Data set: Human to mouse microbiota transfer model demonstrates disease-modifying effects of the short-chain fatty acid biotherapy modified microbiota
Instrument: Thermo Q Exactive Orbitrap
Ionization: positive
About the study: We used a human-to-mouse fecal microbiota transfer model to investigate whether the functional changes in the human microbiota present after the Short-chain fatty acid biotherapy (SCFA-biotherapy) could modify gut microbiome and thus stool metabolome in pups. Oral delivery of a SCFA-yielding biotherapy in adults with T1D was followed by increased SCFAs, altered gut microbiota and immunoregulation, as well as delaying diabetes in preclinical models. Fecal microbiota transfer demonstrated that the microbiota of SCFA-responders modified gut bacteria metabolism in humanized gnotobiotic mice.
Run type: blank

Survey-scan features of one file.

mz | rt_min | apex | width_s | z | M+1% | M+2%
310.0757 | 27.07 | 2.1e5 | 8 | - | - | -
261.1215 | 27.07 | 1.9e5 | 8 | - | - | -
209.0693 | 27.07 | 1.3e5 | 7 | - | - | -
250.1890 | 27.07 | 9.2e4 | 40 | - | - | -
125.0198 | 27.09 | 2.7e5 | 83 | - | - | -
133.0974 | 27.09 | 1.8e5 | 10 | - | - | -
257.1591 | 27.09 | 1.4e5 | 5 | - | - | -
195.0658 | 27.09 | 1.2e5 | 24 | - | - | -
155.9501 | 27.09 | 9.9e4 | 8 | - | - | -
121.0651 | 27.09 | 9.0e4 | 12 | - | - | -
99.9707 | 27.10 | 2.6e5 | 114 | - | - | -
311.1861 | 27.10 | 1.9e5 | 9 | - | - | -
212.0506 | 27.10 | 1.5e5 | 7 | - | - | -
230.1753 | 27.10 | 1.4e5 | 10 | - | - | -
265.1787 | 27.10 | 1.4e5 | 14 | - | - | -
471.3545 | 27.10 | 1.4e5 | 30 | - | - | -
332.1861 | 27.10 | 1.4e5 | 8 | - | - | -
121.0399 | 27.10 | 1.3e5 | 8 | - | - | -
398.2539 | 27.10 | 1.2e5 | 7 | - | - | -
117.9814 | 27.10 | 1.0e5 | 56 | - | - | -
244.1911 | 27.12 | 3.1e5 | 22 | - | - | -
212.9291 | 27.12 | 2.2e5 | 8 | - | - | -
212.1761 | 27.12 | 1.8e5 | 33 | - | - | -
143.1183 | 27.12 | 1.8e5 | 8 | - | - | -
246.2068 | 27.12 | 1.8e5 | 8 | - | - | -
262.1440 | 27.12 | 1.5e5 | 9 | - | - | -
465.2058 | 27.12 | 1.4e5 | 5 | - | - | -
186.1244 | 27.12 | 1.1e5 | 8 | - | - | -
132.0770 | 27.12 | 1.1e5 | 9 | - | - | -
264.1596 | 27.12 | 9.5e4 | 12 | - | - | -
272.0926 | 27.12 | 8.8e4 | 7 | - | - | -
295.1914 | 27.13 | 3.6e5 | 10 | - | - | -
191.9994 | 27.13 | 3.2e5 | 5 | - | - | -
172.1165 | 27.13 | 3.0e5 | 25 | - | - | -
140.0821 | 27.13 | 2.9e5 | 14 | - | - | -
190.1443 | 27.13 | 2.5e5 | 18 | - | - | -
197.9545 | 27.13 | 2.4e5 | 8 | - | - | -
111.0919 | 27.13 | 2.0e5 | 10 | - | - | -
136.0219 | 27.13 | 1.9e5 | 17 | - | - | -
137.0461 | 27.13 | 1.5e5 | 9 | - | - | -
269.2116 | 27.13 | 1.5e5 | 7 | - | - | -
326.2328 | 27.13 | 1.3e5 | 6 | - | - | -
293.1748 | 27.13 | 1.2e5 | 10 | - | - | -
175.1122 | 27.13 | 1.1e5 | 8 | - | - | -
128.0821 | 27.13 | 1.1e5 | 10 | - | - | -
290.9063 | 27.15 | 3.4e5 | 9 | - | - | -
117.0661 | 27.15 | 2.9e5 | 17 | - | - | -
167.0344 | 27.15 | 2.8e5 | 8 | - | - | -
352.9091 | 27.15 | 2.8e5 | 7 | - | - | -
145.1339 | 27.15 | 2.7e5 | 7 | - | - | -
132.1021 | 27.15 | 2.6e5 | 22 | - | - | -
273.0762 | 27.15 | 2.3e5 | 5 | - | - | -
114.0664 | 27.15 | 2.2e5 | 8 | - | - | -
168.0691 | 27.15 | 2.2e5 | 8 | - | - | -
168.9986 | 27.15 | 2.2e5 | 9 | - | - | -
142.0978 | 27.15 | 2.1e5 | 7 | - | - | -
98.0714 | 27.15 | 1.9e5 | 8 | - | - | -
141.1025 | 27.15 | 1.8e5 | 8 | - | - | -
116.0820 | 27.15 | 1.7e5 | 8 | - | - | -
281.1288 | 27.15 | 1.7e5 | 9 | - | - | -
125.1076 | 27.15 | 1.7e5 | 9 | - | - | -
127.0392 | 27.15 | 1.4e5 | 65 | - | - | -
209.0925 | 27.15 | 1.1e5 | 5 | - | - | -
120.0657 | 27.15 | 1.1e5 | 10 | - | - | -
361.1759 | 27.15 | 1.0e5 | 6 | - | - | -
147.1130 | 27.15 | 9.7e4 | 9 | - | - | -
224.0913 | 27.15 | 9.6e4 | 8 | - | - | -
117.1023 | 27.15 | 9.6e4 | 4 | - | - | -
233.1538 | 27.15 | 8.7e4 | 9 | - | - | -
309.1664 | 27.16 | 4.0e5 | 10 | - | - | -
85.0761 | 27.16 | 3.9e5 | 18 | - | - | -
128.1184 | 27.16 | 3.6e5 | 8 | - | - | -
124.0872 | 27.16 | 2.6e5 | 10 | - | - | -
275.9317 | 27.16 | 2.4e5 | 7 | - | - | -
182.0818 | 27.16 | 2.3e5 | 9 | - | - | -
87.0918 | 27.16 | 2.3e5 | 9 | - | - | -
486.0198 | 27.16 | 2.0e5 | 5 | - | - | -
276.9287 | 27.16 | 1.6e5 | 6 | - | - | -
100.1115 | 27.16 | 1.5e5 | 5 | - | - | -
157.0975 | 27.16 | 1.4e5 | 16 | - | - | -
100.0872 | 27.16 | 1.4e5 | 6 | - | - | -
195.0885 | 27.16 | 1.4e5 | 6 | - | - | -
297.2424 | 27.16 | 1.3e5 | 8 | - | - | -
243.1958 | 27.16 | 1.2e5 | 8 | - | - | -
156.0657 | 27.16 | 1.1e5 | 10 | - | - | -
239.1490 | 27.16 | 9.1e4 | 10 | - | - | -
120.0810 | 27.16 | 9.0e4 | 10 | - | - | -
391.9608 | 27.18 | 2.4e5 | 8 | - | - | -
319.1618 | 27.18 | 1.2e5 | 7 | - | - | -
140.0710 | 27.18 | 1.1e5 | 8 | - | - | -
318.9393 | 27.20 | 3.4e5 | 12 | - | - | -
99.0554 | 27.20 | 1.8e5 | 10 | - | - | -
107.9670 | 27.20 | 1.4e5 | 7 | - | - | -
236.0070 | 27.20 | 1.1e5 | 5 | - | - | -
136.0760 | 27.20 | 1.1e5 | 9 | - | - | -
216.1600 | 27.20 | 1.0e5 | 10 | - | - | -
156.0771 | 27.21 | 2.0e5 | 18 | - | - | -
400.8871 | 27.21 | 1.8e5 | 6 | - | - | -
90.0551 | 27.21 | 1.7e5 | 14 | - | - | -
144.1021 | 27.21 | 1.5e5 | 13 | - | - | -
162.0554 | 27.21 | 1.5e5 | 12 | - | - | -
357.2833 | 27.21 | 1.1e5 | 8 | - | - | -
312.9871 | 27.23 | 1.8e5 | 8 | - | - | -
154.0978 | 27.23 | 1.8e5 | 8 | - | - | -
141.0912 | 27.23 | 1.5e5 | 11 | - | - | -
155.0817 | 27.23 | 1.3e5 | 7 | - | - | -
171.1019 | 27.24 | 2.1e5 | 10 | - | - | -
197.1540 | 27.24 | 1.9e5 | 7 | - | - | -
125.0962 | 27.24 | 1.7e5 | 9 | - | - | -
135.1169 | 27.26 | 1.6e5 | 7 | - | - | -
86.0601 | 27.26 | 1.4e5 | 11 | - | - | -
209.1288 | 27.26 | 1.4e5 | 6 | - | - | -
139.1120 | 27.26 | 1.2e5 | 9 | - | - | -
276.1617 | 27.27 | 4.3e5 | 11 | - | - | -
212.1755 | 27.27 | 2.5e5 | 6 | - | - | -
167.1071 | 27.27 | 2.4e5 | 9 | - | - | -
347.2496 | 27.27 | 2.3e5 | 7 | - | - | -
232.1810 | 27.27 | 2.0e5 | 5 | - | - | -
177.0917 | 27.27 | 1.5e5 | 15 | - | - | -
100.0394 | 27.27 | 1.3e5 | 18 | - | - | -
227.1327 | 27.29 | 2.0e5 | 6 | - | - | -
163.1119 | 27.29 | 1.6e5 | 7 | - | - | -
339.2520 | 27.30 | 4.1e5 | 6 | - | - | -
113.0711 | 27.30 | 3.6e5 | 14 | - | - | -
383.2927 | 27.30 | 2.2e5 | 5 | - | - | -
85.1892 | 27.30 | 2.2e5 | 6 | - | - | -
154.0867 | 27.30 | 2.0e5 | 14 | - | - | -
169.1227 | 27.32 | 3.1e5 | 16 | - | - | -
303.2073 | 27.32 | 1.9e5 | 9 | - | - | -
128.1073 | 27.33 | 4.0e5 | 7 | - | - | -
394.3135 | 27.33 | 3.4e5 | 9 | - | - | -
255.2321 | 27.33 | 3.3e5 | 11 | - | - | -
119.0398 | 27.33 | 3.1e5 | 8 | - | - | -
159.1130 | 27.33 | 2.5e5 | 14 | - | - | -
182.1542 | 27.33 | 2.0e5 | 10 | - | - | -
130.9668 | 27.35 | 3.2e5 | 8 | - | - | -
158.1180 | 27.35 | 2.5e5 | 10 | - | - | -
127.1119 | 27.35 | 2.0e5 | 12 | - | - | -
89.0710 | 27.38 | 4.5e5 | 6 | - | - | -
254.2480 | 27.38 | 3.0e5 | 6 | - | - | -
219.1385 | 27.38 | 2.7e5 | 6 | - | - | -
197.1194 | 27.38 | 2.4e5 | 7 | - | - | -
111.0555 | 27.40 | 3.8e5 | 6 | - | - | -
250.1189 | 27.40 | 3.1e5 | 12 | - | - | -
169.0975 | 27.40 | 2.4e5 | 15 | - | - | -
193.1593 | 27.41 | 3.6e5 | 8 | - | - | -
236.0739 | 27.41 | 3.5e5 | 9 | - | - | -
88.0757 | 27.41 | 3.4e5 | 32 | - | - | -
152.1283 | 27.41 | 2.6e5 | 10 | - | - | -
211.1702 | 27.43 | 4.6e5 | 18 | - | - | -
240.1598 | 27.43 | 4.4e5 | 18 | - | - | -
109.1013 | 27.43 | 3.8e5 | 32 | - | - | -
181.1228 | 27.43 | 3.8e5 | 8 | - | - | -
261.1101 | 27.43 | 3.6e5 | 9 | - | - | -
215.1654 | 27.43 | 3.5e5 | 11 | - | - | -
169.1339 | 27.43 | 3.2e5 | 6 | - | - | -
196.1700 | 27.44 | 4.5e5 | 9 | - | - | -
129.1276 | 27.44 | 4.5e5 | 21 | - | - | -
210.1495 | 27.44 | 4.4e5 | 7 | - | - | -
117.0700 | 27.44 | 4.0e5 | 16 | - | - | -
170.1543 | 27.44 | 3.0e5 | 8 | - | - | -
151.0867 | 27.44 | 3.0e5 | 11 | - | - | -
308.2801 | 27.46 | 4.6e5 | 20 | - | - | -
153.1278 | 27.46 | 4.2e5 | 11 | - | - | -
126.0552 | 27.46 | 3.3e5 | 12 | - | - | -
432.8865 | 27.47 | 4.3e5 | 18 | - | - | -
311.2331 | 27.47 | 4.3e5 | 6 | - | - | -
167.1071 | 27.47 | 3.1e5 | 15 | - | - | -
197.1540 | 27.49 | 4.6e5 | 12 | - | - | -
209.1551 | 27.49 | 4.4e5 | 25 | - | - | -
158.1181 | 27.49 | 4.0e5 | 6 | - | - | -
198.1492 | 27.49 | 4.0e5 | 25 | - | - | -
352.3061 | 27.49 | 3.3e5 | 7 | - | - | -
261.1599 | 27.50 | 4.7e5 | 19 | - | - | -
339.7568 | 27.50 | 4.5e5 | 13 | - | - | -
216.2325 | 27.50 | 4.2e5 | 22 | - | - | -
212.1753 | 27.50 | 4.2e5 | 6 | - | - | -
259.1689 | 27.50 | 3.9e5 | 27 | - | - | -
186.1492 | 27.50 | 3.9e5 | 34 | - | - | -
214.2172 | 27.50 | 3.9e5 | 8 | - | - | -
92.0425 | 27.52 | 4.0e5 | 25 | - | - | -
139.0181 | 27.52 | 3.6e5 | 7 | - | - | -
85.1270 | 27.52 | 3.3e5 | 37 | - | - | -
234.1487 | 27.52 | 3.2e5 | 12 | - | - | -
128.1071 | 27.52 | 3.0e5 | 20 | - | - | -
566.4283 | 27.53 | 4.6e5 | 9 | - | - | -
173.1289 | 27.53 | 4.1e5 | 14 | - | - | -
169.1340 | 27.53 | 3.9e5 | 22 | - | - | -
223.1810 | 27.55 | 4.5e5 | 27 | - | - | -
178.1233 | 27.58 | 3.3e5 | 23 | - | - | -
185.1288 | 27.58 | 2.7e5 | 9 | - | - | -
184.1699 | 27.58 | 2.6e5 | 6 | - | - | -
149.0599 | 27.58 | 2.6e5 | 9 | - | - | -
163.1234 | 27.59 | 3.8e5 | 17 | - | - | -
303.2077 | 27.59 | 3.5e5 | 15 | - | - | -
130.0866 | 27.61 | 4.7e5 | 33 | - | - | -
158.1180 | 27.61 | 4.6e5 | 4 | - | - | -
113.0711 | 27.61 | 4.3e5 | 23 | - | - | -
151.1120 | 27.61 | 4.1e5 | 16 | - | - | -
89.0710 | 27.61 | 3.7e5 | 40 | - | - | -
